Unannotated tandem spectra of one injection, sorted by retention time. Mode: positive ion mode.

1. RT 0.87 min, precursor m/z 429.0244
mzs = [236.998,132.987,103.013,147.003,190.993,156.988,218.988,131.009,174.997,174.001]
intensities = [10000,5679,792,577,396,292,283,238,236,170]

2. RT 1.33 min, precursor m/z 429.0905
mzs = [237.035,161.019,147.039,191.029,175.034,229.101,237.001,118.972,132.988,120.988,87.081,163.055,217.048,227.086,273.090,267.084,257.096,163.033,157.024]
intensities = [10000,5269,1140,1116,876,692,550,515,378,326,173,163,163,147,122,120,117,114,107]

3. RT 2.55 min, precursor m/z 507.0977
mzs = [247.057,265.068,219.017,303.039,215.032,323.044,461.097,305.034,443.086,201.007,229.047,281.034,98.976,140.986,289.023,371.068,263.022,385.072,339.040,209.013,140.068,239.024,365.057,261.738,227.021,237.028,235.013]
intensities = [10000,4160,2377,2362,1788,1776,1757,1686,1293,1064,846,735,718,619,591,569,568,536,534,513,508,497,459,458,446,438,433]

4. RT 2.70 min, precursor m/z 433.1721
mzs = [433.168,191.031,265.068,158.996,98.976,387.133,199.028,365.105,369.122,219.018,267.090,363.091,225.080,177.008,116.986,249.080,271.115,91.947,309.100,131.049,143.890,80.081]
intensities = [10000,4336,2346,1176,1012,592,526,462,462,387,338,282,281,247,232,232,143,139,109,100,84,83]

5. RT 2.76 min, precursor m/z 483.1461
mzs = [483.145,147.044,465.208,85.029,177.055,145.049,127.039,109.101,383.704,252.077,465.145,182.939,150.129,266.110]
intensities = [10000,1212,1105,981,974,564,528,423,417,400,363,359,354,323]

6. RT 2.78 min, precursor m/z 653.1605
mzs = [261.028,219.017,279.039,321.050,158.997,411.200,469.100,607.154,185.013,201.007,237.029,98.976,363.059,451.092,385.080,265.038,223.029,170.996,479.086,487.107,513.096,423.670,458.453,143.002,233.015,225.008,345.049,511.113]
intensities = [10000,6333,5229,3730,3716,3228,2335,2272,1855,1693,1608,1432,1247,1066,952,783,764,689,676,641,633,614,602,594,575,548,546,543]

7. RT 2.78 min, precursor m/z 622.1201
mzs = [209.081,307.997,275.992,410.029,277.000,191.070,177.055,195.066,263.972,235.977,233.982,378.025,149.060,209.961,234.992,322.012,268.003,396.035,334.012,337.022,159.044,145.815,265.987,173.960,376.066,542.653,185.961,83.899]
intensities = [10000,4336,3831,3484,2664,2505,1843,1838,1444,1180,894,826,825,762,732,691,641,619,610,608,604,582,512,508,497,457,439,374]

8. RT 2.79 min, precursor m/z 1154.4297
mzs = [209.081,191.071,177.055,195.066,922.086,149.060,840.269,1102.316,328.079,273.888,120.858,87.954]
intensities = [10000,2491,2040,1188,760,743,712,678,663,592,573,538]

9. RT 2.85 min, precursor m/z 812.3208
mzs = [209.081,177.055,191.070,195.065,149.060,259.111,227.091,121.065,135.044,159.044]
intensities = [10000,2664,1533,1472,829,555,205,144,113,105]

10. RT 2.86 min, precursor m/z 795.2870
mzs = [209.081,177.055,191.070,195.065,149.060,389.171,159.045,387.162,388.165,429.136,339.109,549.245,659.988,555.113,513.179,166.940]
intensities = [10000,5513,5049,2234,1655,882,737,662,603,493,255,240,228,224,205,204]

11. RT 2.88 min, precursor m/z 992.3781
mzs = [209.081,177.055,191.070,195.065,149.060,207.065,227.091,505.307,365.715,735.302,300.868,209.265,208.068,121.065,295.088,379.741,153.005]
intensities = [10000,2325,1683,1061,659,319,202,162,157,157,156,147,145,145,141,137,136]

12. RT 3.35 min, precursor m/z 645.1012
mzs = [293.042,469.076,163.039,199.021,164.043,375.053,181.011,85.029,163.076,487.428,235.133,119.010,81.071,235.290,105.145,121.102]
intensities = [10000,1973,1171,1119,840,537,459,380,330,306,294,286,272,266,263,238]

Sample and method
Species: Stachytarpheta cayennensis
Instrument: Q Exactive
Extract: methanol-water (4:1)
Latitude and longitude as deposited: 21.63 N, 158.05 W
Material: plant
Method: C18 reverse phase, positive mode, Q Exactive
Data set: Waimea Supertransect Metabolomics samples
